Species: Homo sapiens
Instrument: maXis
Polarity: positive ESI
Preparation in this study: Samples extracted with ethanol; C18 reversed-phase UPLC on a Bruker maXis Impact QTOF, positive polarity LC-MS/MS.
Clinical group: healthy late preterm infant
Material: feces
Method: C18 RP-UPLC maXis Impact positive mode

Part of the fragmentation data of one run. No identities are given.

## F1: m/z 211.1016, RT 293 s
m/z,Abundance
77.0409,8.3
95.0504,9.9
105.0364,100.0
106.0400,8.0
149.0639,53.9
150.0692,4.7
152.0653,12.1
153.0717,5.2

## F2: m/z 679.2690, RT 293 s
m/z,Abundance
337.1128,51.5
338.1142,8.7
365.1450,100.0
366.1492,19.9
471.2028,24.8

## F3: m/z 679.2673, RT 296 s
m/z,Abundance
285.1051,8.5
337.1126,53.2
338.1170,11.1
351.2238,10.2
353.2383,3.5
365.1452,100.0
366.1490,19.4
367.1490,3.6

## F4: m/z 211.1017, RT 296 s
m/z,Abundance
77.0417,5.6
95.0509,10.4
105.0364,100.0
105.0734,8.0
106.0393,7.4
131.0876,4.4
149.0633,45.9
150.0686,6.0

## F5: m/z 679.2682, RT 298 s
m/z,Abundance
247.0905,3.6
285.1112,4.1
337.1132,59.4
338.1160,13.5
351.2240,8.8
365.1446,100.0
366.1479,21.6
367.1526,3.9

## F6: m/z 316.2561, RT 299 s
m/z,Abundance
85.0311,41.9
105.0363,40.7
106.0395,3.8
144.1063,6.1
149.0634,100.0
150.0674,11.8
257.1812,4.9
316.2555,9.6

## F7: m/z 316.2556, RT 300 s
m/z,Abundance
85.0309,18.2
105.0361,38.1
106.0398,3.4
149.0629,100.0
150.0668,12.8
316.2562,3.7

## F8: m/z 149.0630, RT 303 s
m/z,Abundance
77.0409,23.4
78.0458,4.2
95.0517,36.0
105.0385,100.0
106.0443,5.1
149.0633,22.2

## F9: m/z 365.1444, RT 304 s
m/z,Abundance
105.0742,5.4
123.0813,5.1
139.1188,6.1
149.0637,7.9
152.9968,8.2
180.9927,7.5
197.0152,9.5
215.0281,10.5
363.2241,5.3
365.1456,100.0

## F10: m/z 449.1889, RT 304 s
m/z,Abundance
125.1010,2.5
139.1156,1.9
149.0624,2.8
241.1508,2.2
245.1422,2.9
259.1591,2.5
333.1022,26.5
334.1030,3.6
447.2479,5.1
449.1893,100.0

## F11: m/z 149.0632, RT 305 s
m/z,Abundance
77.0420,26.2
95.0514,39.1
105.0389,100.0
106.0418,11.1
149.0639,25.0

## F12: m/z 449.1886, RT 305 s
m/z,Abundance
139.0772,2.7
149.0621,2.9
215.0288,3.5
227.1322,3.5
229.0724,2.6
233.0832,3.8
245.1450,4.3
333.1004,19.4
447.2465,8.6
449.1895,100.0

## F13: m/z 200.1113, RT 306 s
m/z,Abundance
80.0515,4.5
106.0670,16.9
107.0744,16.8
108.0471,23.3
109.0551,100.0
110.0580,6.8
155.0897,3.2
167.0762,4.0
185.0887,5.9
200.1116,37.8

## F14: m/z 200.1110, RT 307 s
m/z,Abundance
106.0675,16.1
107.0748,11.8
108.0464,14.4
109.0545,100.0
110.0575,9.5
130.0650,3.4
154.0693,3.4
168.0868,4.6
185.0878,9.1
200.1110,25.2

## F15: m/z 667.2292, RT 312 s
m/z,Abundance
337.1116,58.7
338.1147,13.1
351.2224,6.2
353.1073,100.0
353.2035,4.1
353.2376,6.8
354.1090,20.2
609.2621,3.9
665.3616,4.1
665.4231,4.7

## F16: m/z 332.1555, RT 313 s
m/z,Abundance
105.0357,30.1
121.0310,6.7
149.0629,100.0
150.0663,10.7
165.0579,19.8

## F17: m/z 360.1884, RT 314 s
m/z,Abundance
105.0354,66.6
106.0379,7.1
121.1048,7.0
133.1068,4.9
149.0631,10.3
163.0780,100.0
164.0807,7.0
209.0658,4.2
215.0270,8.2
233.0751,4.9

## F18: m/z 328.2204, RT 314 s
m/z,Abundance
105.0358,38.8
105.0715,4.9
107.0887,3.6
116.0735,3.5
121.0314,32.9
149.0627,100.0
150.0668,4.7
165.0578,81.0
193.1259,5.2
215.0265,3.7

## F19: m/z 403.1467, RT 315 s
m/z,Abundance
105.0730,3.9
121.0676,4.7
215.0302,4.7
327.0891,4.6
355.0927,8.3
358.0749,3.5
373.1001,100.0
374.1017,17.2
388.1239,11.7
403.1487,33.7

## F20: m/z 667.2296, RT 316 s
m/z,Abundance
169.1038,4.2
227.1469,7.1
335.1917,4.4
337.1118,100.0
338.1147,16.6
353.1072,77.1
354.1099,16.3
549.2442,8.8
609.2640,14.3
610.2659,6.2

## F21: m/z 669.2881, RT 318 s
m/z,Abundance
169.1049,10.5
227.1470,29.2
337.1111,19.1
353.1060,11.9
489.2189,15.8
549.2410,28.9
550.2466,9.6
609.2635,49.6
610.2712,15.4
669.2875,100.0

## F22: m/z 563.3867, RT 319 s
m/z,Abundance
227.1292,3.8
245.1402,1.7
286.1062,1.6
337.1104,2.0
373.1960,2.2
409.1724,1.6
415.2401,1.4
561.2803,1.6
561.3516,5.6
563.3882,100.0

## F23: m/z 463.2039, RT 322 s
m/z,Abundance
135.0815,1.1
149.0629,2.2
233.0833,5.4
243.0930,1.4
347.1167,16.9
348.1217,5.2
461.1757,1.0
461.2231,1.0
461.2699,2.1
463.2032,100.0

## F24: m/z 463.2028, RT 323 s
m/z,Abundance
105.0361,1.4
149.0629,2.4
233.0837,4.0
243.0883,5.5
255.1672,1.8
347.1153,15.9
348.1181,3.8
461.2585,2.2
461.3069,2.1
463.2029,100.0

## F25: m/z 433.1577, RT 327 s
m/z,Abundance
105.0365,11.3
149.0988,6.9
233.1160,8.1
345.0667,7.1
385.0984,9.7
403.1120,100.0
404.1143,27.7
418.1357,16.0
431.2414,15.6
433.1576,40.9

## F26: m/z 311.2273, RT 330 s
m/z,Abundance
93.0727,4.1
95.0869,4.6
105.0358,36.2
109.1035,5.7
119.0513,14.3
131.0871,4.5
149.0623,100.0
149.0977,4.4
157.1024,6.1
311.2260,4.8

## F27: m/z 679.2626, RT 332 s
m/z,Abundance
337.1102,51.7
338.1139,9.7
365.1424,100.0
366.1463,20.7
367.1483,4.2
385.1966,12.0

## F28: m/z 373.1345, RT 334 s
m/z,Abundance
105.0350,8.3
149.0620,14.2
215.0228,5.7
247.1260,9.8
265.1364,15.0
343.0879,100.0
344.0899,13.6
358.1115,17.4
371.2857,26.3
373.1323,24.3

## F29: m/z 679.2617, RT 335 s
m/z,Abundance
337.1101,62.5
338.1142,10.3
365.1422,100.0
366.1451,21.5
367.1522,4.2
385.1962,8.1

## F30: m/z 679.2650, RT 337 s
m/z,Abundance
337.1099,64.6
338.1165,11.1
363.1843,3.6
365.1418,100.0
366.1449,22.2
367.1467,3.7

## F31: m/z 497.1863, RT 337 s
m/z,Abundance
149.0630,1.8
227.1314,1.9
233.0815,11.8
261.1148,3.8
277.0773,2.7
285.0742,2.1
375.1482,1.8
381.0983,6.6
382.1089,2.8
497.1868,100.0

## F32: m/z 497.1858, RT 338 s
m/z,Abundance
133.0856,2.2
233.0829,11.2
261.1084,1.8
277.0685,1.7
305.1062,2.4
375.1472,2.5
381.1006,6.7
382.1055,2.3
495.3041,3.2
497.1866,100.0

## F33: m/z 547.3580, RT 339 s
m/z,Abundance
125.0976,9.5
189.1173,4.9
227.1330,6.6
233.0808,16.2
300.1369,5.9
337.1100,100.0
338.1118,17.8
387.2405,8.8
545.2894,4.8
545.3492,9.4

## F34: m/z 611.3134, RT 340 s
m/z,Abundance
197.0816,5.5
211.0937,6.5
227.1335,4.8
337.1143,5.1
423.2064,26.0
424.2057,4.5
437.2206,11.1
608.3602,3.2
609.3267,4.0
611.3141,100.0

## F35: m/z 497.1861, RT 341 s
m/z,Abundance
149.0623,1.5
157.0835,1.4
233.0819,35.6
234.0858,4.8
305.1065,1.4
381.1010,28.8
382.1043,7.0
383.1071,1.4
497.1855,100.0

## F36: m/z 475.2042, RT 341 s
m/z,Abundance
105.0345,22.9
149.0262,5.0
149.0617,100.0
150.0652,8.0
163.0763,5.2
257.1039,3.8
361.1343,4.5
429.3369,10.1
473.2684,5.5
473.3177,9.2

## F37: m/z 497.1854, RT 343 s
m/z,Abundance
129.0543,5.2
133.0903,1.3
233.0813,23.9
234.0831,4.0
277.0723,14.4
278.0763,2.1
375.1468,2.7
381.1016,22.1
382.1055,4.3
497.1856,100.0

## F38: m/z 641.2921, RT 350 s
m/z,Abundance
227.1302,53.1
263.0846,23.7
301.0996,12.5
337.1078,11.4
415.1672,13.7
453.1846,82.2
454.1901,18.3
471.1957,36.1
472.1971,11.8
641.2944,100.0

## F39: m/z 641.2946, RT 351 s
m/z,Abundance
227.1305,52.7
245.0732,11.9
263.0829,18.7
335.2271,11.7
337.1076,14.3
415.1705,16.0
453.1859,69.9
454.1899,18.2
471.1974,34.7
641.2946,100.0

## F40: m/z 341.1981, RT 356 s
m/z,Abundance
105.0348,99.6
106.0389,6.5
119.0846,4.2
149.0625,8.9
163.0772,100.0
164.0814,7.4
215.0270,3.9
245.0751,4.9
269.1323,4.0
341.1991,24.0

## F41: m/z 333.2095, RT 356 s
m/z,Abundance
105.0345,27.2
149.0613,100.0
150.0639,11.3
179.0032,3.1
215.0237,3.5
333.2082,3.0

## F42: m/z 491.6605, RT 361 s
m/z,Abundance
105.0346,38.5
149.0609,60.7
215.0242,10.5
285.0670,8.4
334.0996,100.0
335.1025,12.9
371.0839,12.3
389.0945,9.1
475.1109,28.3
476.1147,7.8

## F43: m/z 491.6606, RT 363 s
m/z,Abundance
105.0345,38.2
149.0609,62.9
215.0243,9.7
285.0670,8.8
334.0995,100.0
335.1024,12.1
371.0841,12.4
389.0937,8.8
475.1108,27.5
476.1143,7.7

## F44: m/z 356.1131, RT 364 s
m/z,Abundance
105.0345,51.5
119.0498,10.1
149.0611,100.0
150.0639,4.2
179.0033,4.3
197.0139,8.1
215.0241,13.4
285.0674,4.1
311.0828,5.2

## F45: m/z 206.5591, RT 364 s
m/z,Abundance
77.0395,8.5
95.0512,18.3
105.0117,6.4
105.0352,100.0
106.0392,5.5
117.0023,6.6
150.9848,12.1
160.9935,9.9
179.0026,36.6
197.0134,73.7

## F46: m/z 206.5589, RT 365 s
m/z,Abundance
56.9677,6.2
77.0397,16.8
95.0494,15.4
105.0347,100.0
106.0403,6.0
160.9925,17.4
168.9959,6.7
179.0029,32.4
197.0140,65.8
198.0173,4.1

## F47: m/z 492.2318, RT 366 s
m/z,Abundance
105.0345,41.2
149.0607,60.4
215.0244,11.7
285.0667,9.2
334.0999,100.0
335.1035,10.4
371.0839,13.8
389.0949,9.0
475.1111,27.2
476.1152,7.4

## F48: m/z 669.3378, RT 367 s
m/z,Abundance
337.1067,4.7
355.2172,10.3
371.2117,7.9
373.2293,100.0
374.2322,16.5
391.2403,31.6
392.2445,6.1
669.3380,17.2

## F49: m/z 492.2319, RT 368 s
m/z,Abundance
105.0344,36.6
149.0609,72.3
215.0249,11.8
285.0670,10.7
334.0997,100.0
335.1013,9.2
371.0830,14.6
389.0948,8.6
475.1111,27.0
476.1129,7.1

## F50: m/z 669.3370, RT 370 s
m/z,Abundance
337.1085,42.2
353.2018,20.0
371.2149,89.2
372.2150,19.4
373.2297,100.0
374.2327,20.3
389.2214,21.7
391.2391,35.6
667.3242,21.6
669.3343,25.2

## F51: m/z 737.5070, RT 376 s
m/z,Abundance
313.2348,1.4
337.1092,3.6
365.1425,2.5
421.1858,2.2
421.2728,2.8
674.3141,1.8
734.3275,4.9
735.3212,1.9
735.4352,2.2
737.5075,100.0

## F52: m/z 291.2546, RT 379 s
m/z,Abundance
71.0880,49.6
85.1015,58.5
89.0605,100.0
95.0519,88.8
105.0354,37.2
107.0865,34.9
121.0641,56.6
151.1120,88.0
215.0256,72.5

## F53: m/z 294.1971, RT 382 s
m/z,Abundance
93.0217,17.2
112.0288,44.6
121.0339,15.0
131.0017,59.5
149.0127,80.0
167.0234,45.2
223.0485,35.8
257.1425,23.5
275.1536,100.0
292.2644,25.7

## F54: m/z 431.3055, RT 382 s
m/z,Abundance
112.0287,100.0
121.0341,36.7
131.0017,16.2
149.0131,32.0
203.1117,81.6
223.0498,87.4
275.1528,40.9
294.1978,31.7
331.1805,27.0
349.1919,25.1

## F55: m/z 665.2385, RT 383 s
m/z,Abundance
337.1054,68.2
338.1095,13.3
351.1214,100.0
352.1253,20.9
371.2115,4.0
407.0585,6.9

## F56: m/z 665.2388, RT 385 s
m/z,Abundance
337.1060,83.4
338.1082,15.6
351.1221,100.0
352.1234,21.9
353.1290,3.3
371.2115,6.4
385.1901,3.1
407.0580,6.3
409.0559,3.6
663.4312,20.7

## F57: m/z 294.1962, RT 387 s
m/z,Abundance
95.0867,12.6
131.0016,39.3
149.0120,45.6
167.0242,31.6
223.0504,17.2
257.1416,23.3
274.2551,30.4
275.1539,100.0
276.1552,11.6
292.2631,15.2

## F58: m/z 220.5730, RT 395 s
m/z,Abundance
77.0404,10.2
95.0495,7.0
105.0341,57.1
106.0390,5.8
150.9831,12.7
160.9903,14.6
168.9943,9.7
179.0005,28.0
197.0121,51.3
215.0231,100.0

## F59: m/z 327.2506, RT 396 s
m/z,Abundance
105.0320,17.3
167.0849,10.0
179.0846,6.8
195.0768,8.8
197.0110,6.4
205.0662,6.5
215.0212,9.9
223.0752,12.7
233.0580,8.4
327.2506,100.0

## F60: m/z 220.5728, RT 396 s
m/z,Abundance
77.0385,7.7
95.0495,13.5
105.0339,70.8
150.9848,21.5
160.9907,11.3
168.9916,7.4
179.0005,26.7
197.0116,66.5
215.0223,100.0
216.0254,9.9

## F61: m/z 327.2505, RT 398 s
m/z,Abundance
81.0697,2.3
93.0736,2.4
105.0325,10.4
159.1169,2.3
179.0016,2.6
195.0774,2.6
197.0118,4.8
215.0227,10.1
327.2504,100.0

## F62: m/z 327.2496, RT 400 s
m/z,Abundance
81.0702,4.3
95.0849,5.2
105.0327,8.9
123.0804,4.0
149.0574,4.3
197.0112,10.9
215.0207,10.8
327.2501,100.0

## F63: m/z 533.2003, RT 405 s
m/z,Abundance
105.0334,87.0
163.0751,100.0
215.0216,13.1
301.1087,28.4
362.1273,82.0
381.1007,13.0
399.1107,48.3
503.1371,81.8
504.1407,25.5
521.1468,32.3

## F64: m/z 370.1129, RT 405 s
m/z,Abundance
105.0335,100.0
106.0377,8.6
163.0748,37.7
164.0793,3.5
209.0254,3.0
253.0154,8.3

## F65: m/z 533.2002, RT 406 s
m/z,Abundance
105.0332,91.2
163.0749,100.0
215.0219,14.3
301.1082,25.3
362.1266,70.2
381.1002,14.0
399.1105,52.1
503.1368,73.6
504.1399,23.4
521.1468,26.8

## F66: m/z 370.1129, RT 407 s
m/z,Abundance
95.0474,3.1
105.0334,100.0
106.0370,7.9
163.0749,39.7
164.0776,5.0
209.0262,3.8
212.9840,3.0
253.0147,7.6

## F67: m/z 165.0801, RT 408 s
m/z,Abundance
77.0391,20.7
95.0489,32.8
96.0525,3.6
105.0346,100.0
106.0375,15.5

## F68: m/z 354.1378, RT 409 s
m/z,Abundance
95.0503,4.9
105.0335,100.0
106.0353,5.0
135.1182,3.8
163.0744,44.8
164.0772,4.0
199.0426,4.0
303.0693,8.2

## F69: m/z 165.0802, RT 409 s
m/z,Abundance
77.0390,25.3
95.0490,33.3
105.0349,100.0
106.0377,13.3

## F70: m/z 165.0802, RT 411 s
m/z,Abundance
77.0389,26.0
95.0490,34.5
105.0350,100.0
106.0375,14.8

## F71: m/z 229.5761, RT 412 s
m/z,Abundance
77.0383,6.9
95.0481,12.5
105.0335,78.5
160.9917,13.3
163.0794,5.1
179.0002,31.2
197.0117,59.0
215.0208,100.0
216.0244,6.1

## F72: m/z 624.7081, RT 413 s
m/z,Abundance
89.0600,5.7
133.0853,10.1
177.1115,6.4
247.2048,4.7
407.2022,4.4
451.2291,4.4
540.0023,8.8
622.0268,100.0
622.6934,12.7
623.0285,29.4

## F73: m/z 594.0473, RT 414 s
m/z,Abundance
89.0617,64.5
121.0672,40.2
133.0886,100.0
144.0798,36.2
166.0941,23.4
177.1156,56.6
247.2108,60.4
291.2386,32.8
407.2136,37.9
451.2397,37.0

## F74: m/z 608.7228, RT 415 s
m/z,Abundance
89.0623,42.6
121.0673,22.4
133.0888,60.2
144.0801,23.4
177.1153,27.0
247.2115,30.9
407.2112,22.9
451.2391,28.3
605.4346,100.0
606.4392,64.2

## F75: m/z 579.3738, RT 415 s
m/z,Abundance
89.0619,62.6
121.0671,44.5
133.0885,100.0
144.0807,27.8
165.0941,19.3
177.1155,50.2
247.2112,35.7
407.2127,30.5
451.2398,37.5
495.2683,25.0

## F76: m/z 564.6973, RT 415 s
m/z,Abundance
89.0617,52.6
121.0672,48.9
133.0885,83.0
177.1154,40.0
247.2104,40.2
407.2114,31.2
561.4091,100.0
561.4997,53.3
562.4139,49.5
562.5040,36.5

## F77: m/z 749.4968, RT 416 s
m/z,Abundance
89.0639,55.2
121.0694,22.5
133.0917,100.0
166.0982,22.0
177.1202,53.5
247.2164,58.0
291.2444,46.4
746.4763,52.8
746.9825,45.3
747.4844,27.1

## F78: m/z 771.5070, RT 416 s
m/z,Abundance
89.0642,6.7
133.0918,15.5
144.0836,4.0
177.1200,6.9
247.2168,8.4
291.2447,7.5
768.4891,9.1
768.9987,7.9
769.5046,5.1
771.4984,100.0

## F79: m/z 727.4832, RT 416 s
m/z,Abundance
89.0640,49.1
121.0703,25.6
124.0867,20.1
133.0919,100.0
177.1202,52.4
247.2167,58.7
291.2449,45.7
724.4602,60.0
724.9648,49.5
725.4683,24.6

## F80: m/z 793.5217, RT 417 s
m/z,Abundance
89.0638,7.0
133.0918,14.7
144.0833,5.2
177.1201,7.3
247.2166,7.7
291.2448,6.7
790.5020,8.2
791.0107,9.2
791.5162,6.1
793.5131,100.0

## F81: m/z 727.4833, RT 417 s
m/z,Abundance
89.0646,7.5
121.0710,3.8
133.0929,13.0
177.1212,6.6
247.2185,7.9
291.2474,6.5
724.4666,10.0
724.9706,8.1
725.4739,4.2
727.4755,100.0

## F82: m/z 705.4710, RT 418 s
m/z,Abundance
89.0649,6.5
121.0709,3.8
133.0926,12.3
177.1212,6.5
247.2182,7.1
291.2470,6.0
702.4513,10.0
702.9543,8.2
703.4576,4.3
705.4609,100.0

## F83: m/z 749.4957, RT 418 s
m/z,Abundance
89.0648,5.9
121.0710,3.8
133.0927,14.4
177.1214,5.9
247.2179,7.9
291.2463,5.9
746.4805,9.4
746.9844,8.5
747.4891,4.7
749.4896,100.0

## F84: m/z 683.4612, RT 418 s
m/z,Abundance
89.0646,54.5
121.0710,35.3
133.0926,99.7
144.0848,23.5
177.1210,50.9
247.2178,63.3
291.2468,41.2
680.4369,100.0
680.9395,66.6
681.4424,34.0

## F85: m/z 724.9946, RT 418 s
m/z,Abundance
89.0645,54.7
121.0709,27.7
133.0928,100.0
144.0843,27.8
166.0987,26.3
177.1214,48.7
247.2183,68.8
291.2479,53.2
407.2244,19.6
451.2529,23.5

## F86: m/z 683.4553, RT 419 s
m/z,Abundance
89.0652,6.9
121.0712,3.8
133.0932,10.5
177.1217,5.2
247.2189,6.7
291.2475,4.7
680.4399,10.7
680.9408,7.6
681.4440,3.9
683.4489,100.0

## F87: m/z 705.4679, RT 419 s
m/z,Abundance
89.0649,5.5
133.0933,11.0
177.1218,5.3
247.2189,6.8
291.2477,4.8
365.1564,3.2
702.4545,10.4
702.9566,7.8
703.4589,3.7
705.4636,100.0

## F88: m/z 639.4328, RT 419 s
m/z,Abundance
89.0648,45.8
121.0711,34.3
133.0929,72.2
144.0849,19.3
177.1219,30.6
247.2192,46.1
291.2477,30.4
636.4096,100.0
636.9124,67.1
637.4136,34.0

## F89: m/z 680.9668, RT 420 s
m/z,Abundance
89.0652,59.8
121.0707,35.7
133.0930,100.0
144.0850,30.9
165.1002,23.2
177.1221,55.3
247.2193,61.6
291.2477,48.1
337.1226,34.4
365.1559,78.2

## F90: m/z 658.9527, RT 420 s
m/z,Abundance
89.0648,50.2
121.0710,31.4
124.0877,21.2
133.0931,100.0
144.0851,22.9
166.0993,23.1
177.1215,53.2
247.2191,68.1
291.2477,46.4
451.2549,23.2

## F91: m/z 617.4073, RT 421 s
m/z,Abundance
89.0644,5.4
121.0712,4.4
133.0928,9.1
177.1210,4.0
247.2181,5.3
291.2472,3.6
614.3929,14.2
614.8961,9.4
615.3994,4.9
617.4034,100.0

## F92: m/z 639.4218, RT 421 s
m/z,Abundance
89.0646,4.7
121.0714,3.1
133.0926,8.5
177.1217,3.6
247.2185,4.9
291.2470,3.2
636.4081,13.2
636.9097,8.3
637.4105,3.8
639.4177,100.0

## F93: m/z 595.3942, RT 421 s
m/z,Abundance
89.0644,4.7
121.0710,5.0
133.0929,8.1
177.1212,3.9
247.2184,5.1
291.2469,3.1
592.3798,13.2
592.8801,8.8
593.3820,4.6
595.3889,100.0

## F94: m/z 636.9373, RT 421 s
m/z,Abundance
89.0646,62.3
121.0710,40.8
133.0930,100.0
144.0847,29.0
165.0990,25.6
177.1213,53.6
247.2182,59.7
291.2462,46.0
337.1223,33.0
451.2526,27.2

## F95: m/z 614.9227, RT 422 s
m/z,Abundance
89.0650,53.3
121.0708,45.3
133.0928,100.0
144.0844,38.8
166.0992,23.2
177.1204,45.8
247.2182,64.2
291.2468,39.6
319.2402,46.7
451.2527,28.6

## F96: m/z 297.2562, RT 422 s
m/z,Abundance
67.0584,10.1
79.0579,10.7
81.0742,21.3
95.0904,34.2
107.0909,9.4
109.1060,20.4
135.1235,14.2
155.1501,27.5
169.1304,100.0
170.1333,10.4

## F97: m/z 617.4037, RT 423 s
m/z,Abundance
89.0639,4.9
121.0702,5.0
133.0923,8.8
177.1200,3.4
247.2173,4.5
319.2398,10.5
614.3906,11.7
614.8928,8.6
615.3953,5.0
617.4001,100.0

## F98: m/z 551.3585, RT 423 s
m/z,Abundance
89.0646,6.4
121.0707,5.6
133.0917,7.6
177.1217,3.4
247.2173,4.5
451.2529,2.8
548.3481,12.4
548.8486,11.2
549.3501,6.5
551.3566,100.0

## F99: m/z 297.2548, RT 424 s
m/z,Abundance
81.0742,16.2
95.0901,30.1
109.1067,18.1
135.1218,9.9
155.1487,11.6
169.1290,27.8
169.1655,31.0
183.1461,100.0
184.1487,12.7
251.2476,14.5

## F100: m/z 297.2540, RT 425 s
m/z,Abundance
81.0740,17.7
95.0895,31.4
109.1050,16.2
135.1216,8.6
153.1329,13.5
169.1292,12.2
169.1653,32.0
183.1449,100.0
184.1489,11.2
251.2464,16.4
